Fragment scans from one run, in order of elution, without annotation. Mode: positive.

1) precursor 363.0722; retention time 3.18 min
[(180.0356 24); (181.0459 43); (194.1126 25); (197.0400 45); (229.0777 25); (325.2919 100); (326.2918 24); (331.0788 24); (359.0766 23); (363.0716 30)]

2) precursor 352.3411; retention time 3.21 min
[(189.0868 71); (194.9620 37); (211.1418 65); (227.1970 100); (235.0905 45); (249.9660 43); (253.9471 35); (258.9844 31); (262.9848 35); (276.9659 31)]

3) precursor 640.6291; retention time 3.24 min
[(311.3112 18); (329.3225 24); (330.3232 9); (371.3160 7); (387.3112 7); (507.3186 14); (605.4312 21); (606.4329 12); (607.4288 8); (640.6360 100)]

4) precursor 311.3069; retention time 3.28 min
[(137.0539 40); (162.0866 23); (168.8651 26); (205.0689 38); (209.0390 25); (213.8594 27); (256.2610 100); (270.2793 25); (276.1194 60); (277.1238 32)]

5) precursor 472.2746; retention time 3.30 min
[(211.1429 32); (215.9731 41); (263.0277 32); (338.1874 30); (368.8809 38); (376.8098 32); (395.9617 41); (455.2482 100); (459.2842 57); (472.2763 44)]

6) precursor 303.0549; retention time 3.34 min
[(132.0603 13); (153.0505 31); (172.8569 30); (181.0454 100); (182.0483 25); (188.0740 15); (190.8463 14); (198.9772 13); (220.9940 13); (242.2455 17)]

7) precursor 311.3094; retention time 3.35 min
[(155.0664 27); (155.1005 24); (213.1570 25); (254.8684 66); (255.8656 25); (256.2604 100); (268.9096 30); (272.8780 25); (279.2298 28); (308.1472 34)]

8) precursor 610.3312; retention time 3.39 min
[(168.0594 56); (169.0467 87); (177.1100 71); (186.0714 72); (194.1099 88); (204.0837 59); (205.0011 47); (211.1380 100); (239.1447 59); (530.8991 49)]

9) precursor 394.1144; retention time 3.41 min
[(149.0189 100); (167.0298 39); (195.1183 28); (310.1555 22); (311.1653 72); (312.1682 22); (313.1665 17); (329.1748 45); (331.0791 27); (347.0739 15)]

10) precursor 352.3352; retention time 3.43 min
[(179.0277 34); (187.1062 62); (211.1391 67); (215.1044 79); (217.0818 47); (225.1841 39); (227.1980 100); (239.9704 65); (249.9647 47); (328.0813 35)]

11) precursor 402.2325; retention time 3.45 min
[(190.9587 67); (209.0064 69); (226.0483 59); (241.9417 55); (249.9730 66); (256.2596 100); (273.0726 57); (295.1890 58); (359.2484 53); (360.0867 56)]

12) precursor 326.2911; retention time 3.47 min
[(121.0091 22); (179.1004 25); (181.0446 22); (201.0437 23); (213.0674 23); (246.0946 19); (270.2803 16); (271.0595 21); (279.0906 100); (280.0988 25)]

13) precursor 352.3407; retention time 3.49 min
[(155.1025 82); (159.1121 58); (185.0904 58); (187.0708 62); (217.0827 80); (239.9696 79); (243.0994 100); (253.9488 88); (280.1339 88); (336.1931 79)]

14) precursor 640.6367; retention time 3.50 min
[(311.3129 16); (329.3227 22); (371.3158 4); (507.3213 7); (508.3189 7); (509.3163 4); (605.4302 18); (606.4322 10); (607.4277 9); (640.6348 100)]

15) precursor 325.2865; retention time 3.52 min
[(140.9813 21); (172.1269 19); (205.1028 29); (231.0991 57); (232.1022 18); (264.0234 22); (279.0929 100); (285.2776 34); (286.2770 20); (323.1221 19)]

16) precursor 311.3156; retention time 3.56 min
[(154.9488 36); (164.8693 100); (165.8704 48); (166.8854 54); (186.8746 58); (215.1763 40); (226.0532 43); (227.8803 59); (256.2636 44); (267.1323 53)]

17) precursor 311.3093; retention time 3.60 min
[(134.0338 40); (164.8689 85); (175.0339 41); (194.0990 41); (196.8592 43); (203.0287 47); (209.0052 45); (212.8742 44); (256.2599 100); (270.2795 39)]

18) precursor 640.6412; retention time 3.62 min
[(133.0447 12); (149.0399 11); (311.3117 77); (329.3232 65); (387.3102 13); (405.3201 14); (507.3199 27); (508.3199 15); (605.4286 26); (640.6342 100)]

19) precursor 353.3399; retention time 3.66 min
[(127.0875 43); (155.1203 41); (158.9907 42); (172.8574 44); (202.0549 40); (211.1424 74); (227.1969 100); (234.9935 40); (253.2301 43); (271.0567 68)]

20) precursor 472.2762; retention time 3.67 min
[(177.1075 14); (305.1587 10); (399.9388 8); (433.2037 9); (435.2044 14); (453.2148 9); (455.2497 100); (456.2529 41); (459.3016 13); (472.2774 39)]

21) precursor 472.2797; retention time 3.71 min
[(133.0808 77); (155.0640 97); (224.0671 57); (226.0495 55); (249.0194 62); (273.0730 65); (276.1016 73); (283.9516 63); (348.8700 53); (355.9400 100)]

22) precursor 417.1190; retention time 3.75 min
[(149.0200 38); (167.0276 38); (211.1386 47); (271.1513 72); (286.9655 29); (337.1832 50); (339.1974 100); (357.2104 47); (399.1121 39); (417.1211 29)]

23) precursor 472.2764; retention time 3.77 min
[(133.0801 25); (155.0643 58); (194.1130 27); (199.0945 22); (217.1036 100); (244.9373 34); (261.1310 46); (347.1797 25); (348.1801 27); (386.9505 23)]

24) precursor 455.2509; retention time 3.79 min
[(172.1286 100); (217.1035 41); (221.1337 30); (239.1464 64); (244.1221 27); (262.0250 40); (415.2044 30); (427.9822 35); (433.2017 46); (455.2498 62)]

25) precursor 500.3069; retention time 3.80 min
[(194.1115 10); (284.9129 9); (326.0567 9); (349.0650 9); (382.8796 8); (455.2491 41); (463.0944 9); (470.1282 14); (487.0932 8); (500.3085 100)]

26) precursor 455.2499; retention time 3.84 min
[(133.0784 81); (169.9977 79); (196.0151 70); (211.1424 77); (224.1170 100); (267.9428 63); (279.0864 67); (295.1973 76); (329.0120 61); (343.0797 62)]

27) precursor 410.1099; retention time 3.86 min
[(271.1526 50); (310.1575 51); (328.1673 39); (347.0736 64); (369.1955 88); (375.0718 100); (376.0727 46); (387.2060 54); (393.0813 48); (410.1108 39)]

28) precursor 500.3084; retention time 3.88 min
[(133.0808 83); (151.0909 38); (177.1077 57); (199.0917 57); (225.0419 63); (261.1280 37); (262.0280 34); (263.0288 31); (305.1602 39); (455.2492 100)]

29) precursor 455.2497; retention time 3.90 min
[(133.0817 52); (155.0673 100); (155.1027 67); (211.1420 66); (227.0581 91); (238.1310 58); (242.9537 51); (264.0246 58); (287.0850 59); (353.0144 56)]

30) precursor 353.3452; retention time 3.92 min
[(157.1349 14); (185.1679 18); (213.2002 14); (227.1980 14); (227.2144 19); (241.2317 17); (311.3116 100); (312.3154 23); (329.3222 83); (330.3263 34)]

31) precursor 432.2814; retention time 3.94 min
[(133.0808 100); (134.0838 13); (149.0185 15); (177.1074 39); (178.1120 19); (211.1411 17); (226.0482 23); (295.1916 15); (311.1638 15); (333.0600 15)]

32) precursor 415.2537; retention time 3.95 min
[(139.0332 35); (149.0181 100); (165.0512 43); (167.0670 42); (179.0300 39); (205.0464 33); (250.9993 45); (265.0829 38); (289.0701 37); (295.1898 41)]

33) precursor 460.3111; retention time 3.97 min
[(133.0802 22); (177.1079 31); (221.1354 17); (265.1603 6); (283.1730 6); (327.2011 7); (371.2284 11); (415.2544 100); (416.2586 29); (460.3130 63)]

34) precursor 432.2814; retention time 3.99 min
[(133.0805 100); (134.0841 12); (175.0918 3); (177.1077 37); (178.1116 5); (195.1182 4); (221.1357 4)]

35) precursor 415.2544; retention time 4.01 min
[(133.0807 100); (134.0830 46); (149.0177 46); (165.0865 40); (181.0444 36); (211.1397 37); (243.0623 42); (250.9973 82); (275.9930 54); (325.9795 38)]

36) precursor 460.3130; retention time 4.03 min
[(133.0796 100); (177.1079 47); (211.1387 47); (226.0500 35); (262.0263 61); (287.0892 64); (302.1008 32); (323.2236 41); (335.0843 33); (355.0479 57)]

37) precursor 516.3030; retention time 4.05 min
[(133.0813 98); (155.0667 100); (173.0755 60); (175.0908 44); (177.1082 69); (195.1186 48); (217.1053 31); (239.1454 29); (311.1654 30); (499.2783 31)]

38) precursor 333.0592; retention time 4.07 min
[(137.0541 7); (155.0641 6); (181.0452 100); (182.0474 12); (185.0558 7); (187.0726 7); (201.0516 6); (213.0510 17); (241.0461 15); (269.0424 6)]

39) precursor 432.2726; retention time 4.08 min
[(133.0818 100); (154.9994 36); (213.0523 32); (225.0411 34); (250.9597 32); (251.9670 34); (262.0256 50); (267.9621 33); (311.1669 44); (370.0129 56)]

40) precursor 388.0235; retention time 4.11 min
[(149.0184 100); (208.8351 11); (221.9584 11); (233.9595 19); (251.9711 12); (261.9637 38); (262.9712 11); (264.9404 11); (265.9486 18); (311.1657 12)]

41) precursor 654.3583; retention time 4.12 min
[(179.0274 47); (194.1092 73); (311.3112 100); (328.3377 61); (329.3199 99); (361.9862 49); (376.9333 45); (424.8122 56); (458.7919 52); (640.6316 50)]

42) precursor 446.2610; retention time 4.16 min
[(151.0712 45); (165.0504 61); (211.1407 43); (242.0631 44); (262.0263 67); (279.0291 46); (293.9074 52); (299.0900 100); (330.0643 45); (388.1725 44)]

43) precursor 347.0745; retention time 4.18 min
[(155.1023 17); (172.1289 46); (227.1977 16); (255.2472 12); (309.2973 14); (311.3117 93); (313.2723 15); (325.2895 18); (327.1982 17); (329.3226 100)]

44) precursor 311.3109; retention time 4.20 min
[(151.1069 43); (160.9853 49); (179.0280 70); (194.0421 54); (206.9289 47); (208.0570 62); (220.0573 100); (250.8960 43); (264.0847 57); (268.1443 43)]

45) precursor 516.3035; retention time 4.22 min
[(133.0809 100); (155.0667 88); (177.1082 62); (194.1107 32); (195.1179 39); (217.1044 47); (225.0420 34); (243.1201 32); (259.0924 34); (261.1336 33)]

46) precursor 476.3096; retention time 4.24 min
[(133.0802 74); (179.0288 47); (195.1167 100); (210.0758 53); (243.1170 44); (262.0266 53); (269.0785 59); (285.0740 54); (286.0773 43); (365.0250 43)]

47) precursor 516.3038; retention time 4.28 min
[(133.0802 79); (155.0658 83); (173.0765 25); (177.1083 73); (199.0931 38); (243.1192 33); (261.1314 100); (287.1482 24); (305.1587 38); (499.2769 23)]

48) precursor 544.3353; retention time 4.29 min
[(133.0817 100); (155.0649 77); (177.1081 54); (194.1107 51); (199.0927 42); (225.0407 46); (261.1308 75); (287.1482 42); (305.1606 63); (499.2758 39)]

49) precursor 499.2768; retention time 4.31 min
[(131.0643 28); (133.0804 64); (151.0931 15); (155.0655 100); (175.0925 18); (177.1081 44); (199.0915 23); (239.1480 19); (243.1191 15); (287.1446 24)]

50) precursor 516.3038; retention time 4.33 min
[(133.0806 100); (155.0657 88); (173.0768 37); (175.0921 36); (177.1077 58); (195.1187 51); (199.0929 41); (243.1202 39); (287.1469 61); (499.2769 54)]

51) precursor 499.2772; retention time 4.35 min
[(133.0810 22); (155.0667 9); (173.0749 4); (175.0921 8); (177.1083 24); (195.1178 6); (243.1206 7); (287.0858 5); (459.2813 6); (497.2374 100)]

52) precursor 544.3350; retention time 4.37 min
[(133.0808 100); (155.0649 67); (173.0775 58); (177.1055 65); (194.1119 89); (219.1188 56); (287.1451 60); (307.0076 62); (311.1647 52); (411.2247 52)]

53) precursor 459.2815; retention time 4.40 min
[(133.0809 73); (182.0500 55); (223.0387 64); (226.0493 84); (228.0503 67); (247.0964 55); (262.0279 100); (285.0696 55); (299.0930 82); (339.1972 61)]

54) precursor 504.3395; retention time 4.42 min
[(133.0803 59); (177.1081 47); (194.1114 100); (253.0655 42); (262.0276 93); (268.2965 58); (296.9988 53); (310.1570 48); (314.0237 63); (399.1058 71)]

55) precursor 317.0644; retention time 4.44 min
[(155.1030 38); (156.1048 50); (173.1332 38); (181.0455 36); (210.0752 37); (226.0497 65); (243.0617 42); (253.0469 100); (256.2599 86); (281.0424 58)]

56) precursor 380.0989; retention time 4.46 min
[(197.0413 29); (225.0527 22); (227.0668 14); (243.0630 26); (253.0470 60); (255.0628 23); (271.0584 100); (281.0438 46); (289.0705 28); (299.0535 61)]

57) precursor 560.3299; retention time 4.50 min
[(133.0806 100); (155.0654 90); (173.0764 32); (177.1078 67); (199.0927 32); (243.1195 38); (261.1309 88); (287.1472 35); (305.1573 45); (543.3036 24)]

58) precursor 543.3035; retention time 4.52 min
[(125.0558 18); (129.0488 16); (133.0807 100); (155.0654 89); (173.0754 27); (175.0922 36); (177.1076 67); (199.0919 28); (243.1199 30); (287.1490 18)]

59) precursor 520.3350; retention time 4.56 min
[(131.0652 6); (133.0806 100); (134.0842 9); (175.0919 6); (177.1079 70); (178.1111 8); (221.1350 11); (265.1623 4); (503.3084 5)]

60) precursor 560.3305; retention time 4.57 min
[(133.0811 88); (155.0658 100); (173.0757 35); (175.0921 39); (177.1080 78); (195.1188 57); (239.1452 38); (243.1197 38); (287.1462 52); (543.3032 38)]

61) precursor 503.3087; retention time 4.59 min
[(133.0804 100); (177.1078 49); (194.1127 12); (197.0424 7); (225.0413 7); (230.0448 11); (262.0281 15); (266.2817 8); (268.2982 7); (319.0275 7)]

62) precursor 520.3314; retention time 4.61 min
[(133.0806 100); (175.0917 10); (177.1077 87); (178.1109 15); (194.1110 7); (199.0261 7); (221.1348 14); (225.0414 12); (239.1458 6); (265.1613 6)]

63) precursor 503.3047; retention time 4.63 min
[(164.9169 58); (172.1273 49); (173.1322 54); (194.1117 100); (226.0496 77); (227.0554 55); (239.9599 57); (259.0568 56); (299.0928 54); (414.8423 79)]

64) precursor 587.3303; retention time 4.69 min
[(131.0651 20); (133.0805 100); (155.0656 72); (173.0762 27); (177.1075 81); (195.1185 27); (199.0917 24); (287.1474 33); (331.1753 25); (585.2891 23)]

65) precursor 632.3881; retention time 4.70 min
[(133.0801 96); (155.0658 52); (173.0765 38); (177.1075 100); (199.0938 46); (239.1463 48); (243.1197 33); (287.1473 59); (305.1582 39); (587.3298 45)]

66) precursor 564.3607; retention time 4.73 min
[(131.0649 6); (133.0806 100); (134.0840 6); (175.0918 9); (177.1076 75); (178.1114 7); (221.1352 11); (265.1626 3); (547.3348 6)]

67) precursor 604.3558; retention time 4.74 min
[(133.0805 100); (155.0658 77); (177.1078 93); (195.1191 32); (199.0927 32); (239.1461 28); (243.1200 33); (261.1292 27); (287.1469 29); (331.1730 23)]

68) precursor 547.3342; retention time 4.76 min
[(133.0810 100); (177.1087 47); (194.1108 47); (219.0573 17); (262.0272 32); (287.1228 19); (361.0495 51); (407.0782 18); (415.1432 17); (441.1575 18)]

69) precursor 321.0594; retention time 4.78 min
[(161.0554 25); (171.0384 17); (181.0437 43); (182.0488 23); (187.0344 58); (189.0511 35); (205.0439 16); (215.0304 100); (217.0458 19); (226.0473 18)]

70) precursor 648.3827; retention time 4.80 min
[(133.0806 100); (155.0653 70); (173.0763 39); (177.1077 88); (199.0924 33); (239.1459 27); (243.1195 35); (261.1310 31); (287.1466 40); (305.1580 31)]

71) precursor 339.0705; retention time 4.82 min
[(155.1016 100); (172.1294 50); (187.0350 30); (189.0496 26); (215.0302 52); (217.0454 17); (233.0427 16); (243.0255 22); (247.0568 18); (275.0543 33)]

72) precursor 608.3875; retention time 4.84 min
[(131.0648 5); (133.0806 100); (134.0838 8); (175.0916 11); (177.1076 90); (178.1116 9); (221.1348 19); (265.1624 6); (309.1899 4); (591.3616 6)]

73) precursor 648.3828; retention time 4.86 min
[(133.0804 100); (155.0655 76); (173.0771 28); (175.0921 26); (177.1077 74); (199.0925 35); (239.1461 31); (261.1304 29); (287.1460 38); (631.3550 26)]

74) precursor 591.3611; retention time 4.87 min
[(133.0807 100); (172.1279 28); (177.1075 64); (194.1110 48); (225.0401 21); (261.0158 20); (262.0266 35); (313.1039 21); (329.0652 19); (347.0918 19)]

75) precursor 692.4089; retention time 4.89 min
[(133.0805 100); (155.0652 73); (173.0765 28); (177.1075 95); (199.0924 35); (217.1029 26); (243.1198 33); (261.1309 33); (287.1473 37); (305.1578 31)]

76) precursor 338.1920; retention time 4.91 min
[(122.0603 32); (133.0804 75); (144.0721 39); (151.0697 49); (155.0643 47); (155.1010 100); (166.0859 30); (172.1279 82); (175.0542 31); (177.1062 48)]

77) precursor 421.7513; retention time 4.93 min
[(155.0659 52); (179.0502 67); (194.1112 47); (225.0397 59); (239.1457 68); (339.1964 100); (341.0644 44); (341.1974 40); (357.2059 37); (393.0820 40)]

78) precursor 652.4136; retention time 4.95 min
[(133.0807 100); (134.0842 10); (151.0709 9); (155.0659 7); (175.0919 16); (177.1075 98); (178.1107 10); (221.1352 21); (265.1608 7); (635.3877 9)]

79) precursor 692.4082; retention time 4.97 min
[(133.0810 100); (151.0701 43); (155.0653 60); (177.1086 92); (199.0931 25); (217.1027 32); (239.1457 30); (243.1208 28); (283.1735 27); (675.3824 29)]

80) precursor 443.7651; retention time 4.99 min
[(133.0812 52); (151.0711 45); (237.0172 69); (262.0248 55); (280.0453 95); (282.0394 44); (331.1162 100); (334.9862 63); (411.0745 86); (429.0844 63)]

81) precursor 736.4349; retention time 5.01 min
[(133.0806 95); (155.0654 65); (173.0760 32); (177.1076 100); (199.0925 30); (221.1351 23); (243.1198 26); (261.1315 23); (287.1474 36); (305.1587 20)]

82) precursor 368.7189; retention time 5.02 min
[(129.0484 16); (133.0805 54); (155.0641 24); (175.0925 23); (177.1083 43); (194.1105 100); (195.1161 17); (208.0556 21); (261.1287 18); (327.1959 15)]

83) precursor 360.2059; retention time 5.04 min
[(133.0808 95); (172.1287 52); (177.1078 79); (181.0453 73); (186.1438 67); (194.1112 70); (203.0304 100); (263.0690 52); (297.0734 56); (341.0659 77)]

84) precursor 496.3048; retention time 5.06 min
[(133.0808 74); (177.1075 87); (195.1184 91); (199.0926 51); (239.1455 86); (243.1196 100); (283.1732 68); (287.1474 94); (331.1735 54); (479.2784 81)]

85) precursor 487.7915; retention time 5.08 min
[(133.0801 52); (155.0654 39); (177.1076 100); (195.1187 47); (199.0919 38); (239.1457 81); (243.1196 51); (283.1729 45); (327.2017 57); (331.1739 45)]

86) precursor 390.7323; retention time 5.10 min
[(133.0806 76); (149.0187 89); (150.0215 37); (155.0662 38); (166.0866 37); (175.0920 38); (177.1074 79); (179.0313 44); (311.1656 100); (329.1741 66)]

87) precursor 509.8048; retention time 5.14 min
[(133.0806 77); (177.1079 100); (195.1195 56); (199.0917 65); (239.1455 82); (243.1199 90); (283.1733 67); (287.1477 72); (331.1739 56); (371.2279 47)]

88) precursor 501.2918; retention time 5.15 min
[(133.0802 89); (177.1080 91); (221.1348 42); (239.1451 100); (243.1198 51); (283.1736 44); (287.1479 53); (296.0564 40); (327.1991 61); (487.3130 90)]

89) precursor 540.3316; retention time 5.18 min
[(133.0807 85); (177.1075 100); (195.1185 58); (239.1456 82); (243.1195 68); (283.1733 66); (287.1466 75); (327.2003 57); (331.1736 54); (523.3050 61)]

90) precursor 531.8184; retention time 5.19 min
[(133.0806 100); (177.1081 93); (195.1191 80); (239.1455 64); (243.1196 78); (283.1740 86); (287.1466 62); (327.1995 49); (331.1738 46); (371.2278 49)]

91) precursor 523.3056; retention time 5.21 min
[(133.0802 100); (177.1083 93); (195.1201 33); (239.1454 45); (243.1199 53); (283.1720 53); (287.1464 37); (327.1993 59); (331.1740 31); (371.2267 35)]

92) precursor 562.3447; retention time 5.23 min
[(133.0805 77); (177.1078 100); (195.1182 58); (239.1459 86); (243.1198 65); (283.1727 73); (287.1470 59); (327.1999 53); (331.1735 46); (545.3182 47)]

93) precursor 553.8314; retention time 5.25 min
[(133.0808 100); (177.1078 88); (195.1178 45); (239.1458 76); (283.1728 49); (287.1472 49); (327.1995 49); (331.1751 53); (375.2005 46); (480.9596 52)]

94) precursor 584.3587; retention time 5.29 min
[(133.0807 64); (177.1077 100); (195.1187 44); (239.1461 68); (243.1199 55); (283.1729 71); (287.1464 48); (327.2002 59); (371.2263 46); (567.3326 39)]

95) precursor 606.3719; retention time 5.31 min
[(133.0805 81); (177.1075 100); (195.1190 49); (239.1461 73); (283.1730 79); (287.1476 70); (327.1998 53); (375.2012 41); (415.2536 44); (589.3448 42)]

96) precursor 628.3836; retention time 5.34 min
[(133.0806 65); (177.1078 100); (221.1348 35); (239.1457 58); (283.1734 66); (287.1471 58); (327.2007 45); (331.1740 49); (371.2262 41); (415.2540 39)]

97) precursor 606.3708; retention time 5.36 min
[(133.0804 62); (177.1074 89); (195.1187 49); (217.0437 100); (239.1465 62); (283.1727 51); (297.0028 39); (327.1996 43); (371.2262 54); (415.2536 37)]

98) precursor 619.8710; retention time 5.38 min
[(133.0802 100); (177.1080 73); (195.1172 54); (239.1456 90); (243.1182 58); (283.1731 58); (287.1461 60); (327.1992 73); (415.2529 60); (503.3106 52)]

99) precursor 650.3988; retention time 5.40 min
[(133.0804 90); (177.1075 100); (195.1175 47); (239.1453 53); (243.1193 66); (283.1732 81); (287.1460 59); (327.1995 65); (331.1739 56); (371.2271 56)]

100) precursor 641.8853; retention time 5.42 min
[(195.1201 14); (221.1356 12); (283.1732 13); (311.3125 39); (312.3134 12); (327.2012 11); (329.3225 47); (330.3255 14); (405.3217 11); (639.6307 100)]

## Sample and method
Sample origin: Aspergillus terreus
Acquired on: impact II
Study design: Aspergillus terreus NIH2624 was cultured in different media (AF6, YPD, EG:JM) to profile its metabolites. The design compares metabolite profiles across growth media.
Run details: strain: NIH2624; medium: AF6; method: impact II
Study: Aspergillus terreus NIH2624 in different media
Keywords: Aspergillus terreus NIH2624, Aspergillus
